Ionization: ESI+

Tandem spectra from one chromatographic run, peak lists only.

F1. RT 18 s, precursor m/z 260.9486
<mass_to_charge>62.9821 76.0759 80.9480 82.9450 87.9770 104.1070 105.0036 105.1102 106.1117 117.0036 135.0029 136.0069 140.0318 140.9036 142.9006 142.9830 143.0316 167.9795 185.9890 198.9741 203.0152 203.0524</mass_to_charge>
<int>2 3 100 20 7 5 5 1 1 1 59 1 3 1 1 3 5 1 1 2 27 4</int>

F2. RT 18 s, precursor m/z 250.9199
<mass_to_charge>62.9821 80.9480 82.9450 118.0861 119.0899 132.9875 134.0192 134.0325 135.0029 173.0302 191.0403 191.0766 192.0247 192.0436 192.0602 192.0801 192.9988 194.0223 214.0067</mass_to_charge>
<int>2 12 27 6 4 3 2 14 100 2 51 18 1 6 1 2 2 16 3</int>

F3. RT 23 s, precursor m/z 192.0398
<mass_to_charge>62.9821 84.0808 103.0129 105.0033 128.1071 132.9872 133.0080 133.9905 146.0272 151.0186 168.9460 173.0179 173.0299 174.1490</mass_to_charge>
<int>15 2 7 4 2 100 2 8 2 4 3 12 2 2</int>

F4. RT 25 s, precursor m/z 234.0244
<mass_to_charge>56.9653 80.9480 84.9599 86.0965 98.9191 102.9701 106.0499 113.9638 120.0035 120.9809 123.0233 130.0501 131.9741 136.0482 147.0230 151.9770 163.0275 164.9206 164.9925 165.0337 166.9434 173.9614 176.0659 177.0690 188.0595 188.1276 189.0432 191.0500 206.0701 207.0535 216.0549 224.0802</mass_to_charge>
<int>4 2 14 1 1 1 1 6 1 2 7 1 5 2 2 2 2 1 2 15 4 1 100 4 2 6 5 7 8 6 11 8</int>

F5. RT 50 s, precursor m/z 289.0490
<mass_to_charge>56.9652 84.9597 90.9766 132.0808 174.0225 192.0333 206.0486 210.0441 215.0494 217.0650 222.0435 227.2005 233.0598 235.0754 237.9087 243.0434 244.0274 261.0544 262.0583 279.0647 280.0673 284.0701 289.0500</mass_to_charge>
<int>5 4 2 2 5 10 4 2 7 19 1 1 3 10 2 6 1 100 6 35 2 2 2</int>

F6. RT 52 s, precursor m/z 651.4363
<mass_to_charge>91.9246 126.8925 189.2403 198.0168 217.0644 261.0548 262.0571 264.7359 279.0648 381.9189 402.1122 430.1080 447.1335 448.1382 571.7534</mass_to_charge>
<int>5 5 6 5 7 100 6 5 30 6 6 8 55 7 6</int>

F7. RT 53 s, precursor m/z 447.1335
<mass_to_charge>56.9653 144.0808 174.0226 188.0708 192.0334 206.0488 215.0492 217.0651 231.0437 233.0610 235.0757 243.0436 249.0601 261.0544 262.0581 279.0648 280.0675 284.0704 316.0595 386.1167 402.1137 430.1077 447.1340</mass_to_charge>
<int>2 1 2 3 7 2 3 14 1 1 9 7 2 100 6 35 1 1 6 1 10 8 11</int>

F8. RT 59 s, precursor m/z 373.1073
<mass_to_charge>56.9653 69.0265 111.9846 148.8578 175.0345 192.0337 215.0495 217.0652 220.9058 235.0754 243.0457 261.0545 262.0570 279.0655 312.8957 320.0926 363.0181</mass_to_charge>
<int>3 2 2 3 19 12 3 13 6 10 2 100 5 39 3 3 5</int>

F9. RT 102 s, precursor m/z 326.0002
<mass_to_charge>205.0174 223.0278 241.0380 270.0238 274.9061 278.2137 298.9359 302.9835 320.9957</mass_to_charge>
<int>8 100 45 5 28 5 11 28 32</int>

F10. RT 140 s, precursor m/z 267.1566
<mass_to_charge>51.9550 54.0724 57.0339 107.8687 109.1010 115.0755 117.8920 160.9551 192.9127 220.9079 233.0496 248.8978 267.1563</mass_to_charge>
<int>3 3 4 4 4 4 4 4 5 5 5 6 100</int>

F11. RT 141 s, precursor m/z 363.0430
<mass_to_charge>84.9597 180.0444 186.0521 198.0548 208.0398 226.0499 231.9951 232.9276 250.0053 271.0869 278.0121 279.0892 289.0970 317.0359 335.0481 336.0504 353.0594 354.0617 363.0435</mass_to_charge>
<int>6 5 1 2 25 11 3 2 1 5 3 1 4 8 34 2 100 7 51</int>

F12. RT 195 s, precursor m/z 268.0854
<mass_to_charge>50.9144 69.0340 80.9479 99.0449 105.0332 121.0648 171.0325 189.0438 209.0486 218.1063 227.0594 236.1169 245.0696 246.0733 262.0958 263.0798 264.0848</mass_to_charge>
<int>1 2 3 2 2 2 4 4 3 3 41 2 100 4 8 38 3</int>

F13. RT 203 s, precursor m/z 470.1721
<mass_to_charge>72.0275 128.8793 134.9989 140.0686 191.0487 192.0573 204.7841 207.0663 292.8103 298.1412 308.7242 367.1090 383.1037 384.1072 396.1335 396.7556 410.1499 411.0992 411.1580 470.1709</mass_to_charge>
<int>2 2 3 2 29 18 2 2 2 9 2 14 100 11 15 2 3 3 2 8</int>

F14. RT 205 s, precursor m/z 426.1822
<mass_to_charge>60.0528 90.9768 171.1018 191.0487 192.0565 232.9283 250.9390 323.1180 339.1138 339.1546 340.1179 352.1460 426.1830</mass_to_charge>
<int>2 3 3 11 46 12 3 4 100 4 10 26 13</int>

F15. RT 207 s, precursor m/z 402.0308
<mass_to_charge>57.0552 59.8876 90.9764 135.0031 213.0072 232.9287 245.2308 250.9392 299.0574 336.0787 361.0077 379.0157 380.0173</mass_to_charge>
<int>4 4 5 7 6 21 5 6 18 5 8 100 9</int>

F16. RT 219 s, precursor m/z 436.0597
<mass_to_charge>53.0116 129.1321 149.0237 149.0605 158.0818 190.9282 259.0959 298.9399 349.0276 367.0381 368.0432 370.0223 385.0493 386.0508 395.0354 413.0428</mass_to_charge>
<int>2 2 3 4 2 2 4 2 9 54 4 2 100 5 11 2</int>

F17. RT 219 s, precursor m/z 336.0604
<mass_to_charge>58.0361 65.9258 94.9172 105.8861 203.0813 218.0816 285.0867 336.0630</mass_to_charge>
<int>11 10 11 13 16 28 17 100</int>

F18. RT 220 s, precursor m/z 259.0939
<mass_to_charge>55.9748 56.9654 78.9937 104.1073 107.8721 119.0495 119.0875 149.9285 172.9428 190.9529 195.9582 211.0284 212.0320 213.9688 223.1336 236.9216 259.0941</mass_to_charge>
<int>4 5 5 5 5 11 4 4 11 7 8 16 11 9 5 9 100</int>

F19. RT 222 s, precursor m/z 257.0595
<mass_to_charge>56.9653 84.9598 89.0597 119.0492 140.0682 175.0068 176.9384 193.0171 204.9334 211.0279 212.0313 229.0385 230.0417 232.9276 234.0442 250.9383 252.0541</mass_to_charge>
<int>7 3 3 3 10 2 3 8 2 100 3 50 2 4 6 2 2</int>

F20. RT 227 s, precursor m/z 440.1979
<mass_to_charge>177.0546 191.0487 192.0566 268.1665 337.1342 353.1298 354.1335 366.1618 367.1665 380.1774 381.1846 396.2067 440.1986</mass_to_charge>
<int>4 11 45 4 9 100 9 21 3 5 5 3 14</int>

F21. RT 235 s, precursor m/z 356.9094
<mass_to_charge>58.0267 90.9767 140.1440 161.9534 181.0908 185.0656 192.0571 220.9351 243.7695 288.9199 292.9181</mass_to_charge>
<int>2 100 3 2 2 3 3 57 3 21 3</int>

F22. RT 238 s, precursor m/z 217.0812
<mass_to_charge>54.0762 62.9822 80.9479 119.0490 157.0264 175.1116 176.9717 217.0813</mass_to_charge>
<int>2 4 14 23 12 21 6 100</int>

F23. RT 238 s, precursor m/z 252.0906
<mass_to_charge>56.9653 67.9306 69.9881 80.9479 123.0415 165.8791 185.0850 203.0951 221.1057 229.0752 247.0852 248.0893</mass_to_charge>
<int>5 2 2 3 2 2 2 25 14 36 100 3</int>

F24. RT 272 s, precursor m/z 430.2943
<mass_to_charge>76.0396 81.0700 85.0650 90.9766 95.0857 105.0699 107.0856 109.1017 131.0853 133.1011 145.1010 147.1168 157.1014 158.0810 159.1167 171.1158 183.1168 185.1331 199.1478 201.1636 209.1326 211.1471 213.1625 225.1629 227.1435 227.1794 229.1589 295.2406 309.2615 319.2426 320.2423 337.2523 338.2575 412.2844 413.2881 430.2928</mass_to_charge>
<int>11 2 1 5 1 1 2 1 2 1 2 1 1 9 4 1 1 1 5 1 9 3 6 2 7 4 1 1 1 13 1 22 2 28 3 100</int>

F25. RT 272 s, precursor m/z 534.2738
<mass_to_charge>64.9776 84.9596 111.8867 387.2194 411.2216 412.2253 429.2302 430.2344 447.2415 448.2440 465.2524 466.2556 483.2623 488.2703 493.2480 511.2621</mass_to_charge>
<int>1 1 1 1 10 4 15 2 56 11 100 14 2 2 6 2</int>

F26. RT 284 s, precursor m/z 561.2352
<mass_to_charge>56.0604 90.9765 229.9597 288.9202 431.2758 450.9950 515.2281</mass_to_charge>
<int>5 10 6 10 87 7 100</int>

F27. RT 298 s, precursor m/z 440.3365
<mass_to_charge>52.9310 66.9296 70.9599 103.1293 121.0645 127.1437 214.0822 246.1575 355.2631 356.2670 356.3076 357.2698 373.2737 374.2765 440.3370</mass_to_charge>
<int>4 4 4 4 5 4 4 7 72 100 7 19 24 23 75</int>

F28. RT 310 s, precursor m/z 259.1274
<mass_to_charge>57.0704 62.9822 69.0700 83.0853 104.1072 104.9920 172.9429 190.9529 195.9582 240.2704 241.2718 259.1285</mass_to_charge>
<int>4 100 6 5 5 7 8 12 7 19 7 94</int>

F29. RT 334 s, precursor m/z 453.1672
<mass_to_charge>66.0574 104.1070 120.1471 140.0681 155.0698 167.8928 240.0398 282.9062 338.3632 441.6572 453.1675</mass_to_charge>
<int>2 12 2 12 3 2 3 4 2 2 100</int>

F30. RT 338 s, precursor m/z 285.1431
<mass_to_charge>62.9821 80.9478 88.9973 104.9924 119.0490 132.9871 137.0601 285.1434</mass_to_charge>
<int>100 4 5 12 7 6 1 85</int>

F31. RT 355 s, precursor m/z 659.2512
<mass_to_charge>50.9585 56.8978 69.0229 86.8869 146.9814 154.9418 172.9523 190.9627 201.9189 210.9681 228.9788 234.2396 246.9887 337.4047 343.1943 344.1980 361.2061 479.1873 480.1906 497.1966 556.6492</mass_to_charge>
<int>1 1 1 1 2 3 10 2 2 6 8 1 2 2 24 3 2 100 9 27 1</int>

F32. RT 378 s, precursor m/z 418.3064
<mass_to_charge>90.0550 114.0662 132.0768 133.0809 418.3065</mass_to_charge>
<int>26 3 100 2 21</int>

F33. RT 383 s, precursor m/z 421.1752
<mass_to_charge>50.9972 80.9479 86.0965 90.9769 168.1149 207.1210 335.1677 339.2230 339.7305 421.1758</mass_to_charge>
<int>4 7 10 6 6 6 21 7 5 100</int>

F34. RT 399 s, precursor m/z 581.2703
<mass_to_charge>66.0486 86.0971 98.9813 104.1068 104.9924 116.9924 135.0030 140.0685 184.0731 373.2107 387.2279 415.2222 445.2279 513.2827 514.2874</mass_to_charge>
<int>2 2 2 14 100 11 8 8 4 10 16 41 3 27 5</int>

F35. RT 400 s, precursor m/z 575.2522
<mass_to_charge>56.9655 58.9142 84.9597 195.9938 298.8347 367.1955 368.1981 381.2104 382.2156 393.2104 409.2050 410.2111 439.2142 542.0441</mass_to_charge>
<int>3 3 10 3 3 50 3 57 10 18 100 23 4 3</int>

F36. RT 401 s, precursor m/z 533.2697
<mass_to_charge>104.1070 104.9924 116.9923 135.0027 325.2117 339.2286 367.2224 368.2266 397.2333 427.2443 465.2827 466.2874</mass_to_charge>
<int>7 100 12 10 4 6 20 2 3 1 20 2</int>

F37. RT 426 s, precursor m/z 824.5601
<mass_to_charge>67.0546 81.0595 86.0966 104.1072 124.9998 146.9821 162.9558 184.0736 185.0774 321.7235 346.0187 416.6728 472.4318 657.0687 765.4908</mass_to_charge>
<int>3 3 48 3 3 14 37 100 6 3 3 3 3 3 3</int>

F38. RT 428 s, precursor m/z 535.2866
<mass_to_charge>79.9151 91.9240 104.9924 116.9927 135.0032 195.0042 327.2284 369.2382 467.2970</mass_to_charge>
<int>3 3 100 13 12 5 4 6 13</int>

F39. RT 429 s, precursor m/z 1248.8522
<mass_to_charge>57.0706 67.0547 70.9358 71.0732 86.0966 87.1003 91.0545 110.0564 118.8774 131.0874 146.9819 184.0739 185.9917 191.0263 225.9391 259.1197 259.1462 313.2706 444.4335 504.5244 595.4003 622.4830 734.4323 748.6794 928.7530 1051.2554 1105.3793</mass_to_charge>
<int>4 4 3 12 61 4 4 3 3 3 100 4 3 3 3 3 3 3 3 3 3 3 3 3 4 4 4</int>

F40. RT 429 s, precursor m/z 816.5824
<mass_to_charge>57.0705 60.0813 69.0702 71.0858 83.0858 86.0965 87.0997 97.1012 104.1070 124.9997 146.9817 184.0735 185.0769 186.0774 757.5142</mass_to_charge>
<int>1 1 3 3 1 23 1 2 1 6 13 100 17 6 1</int>
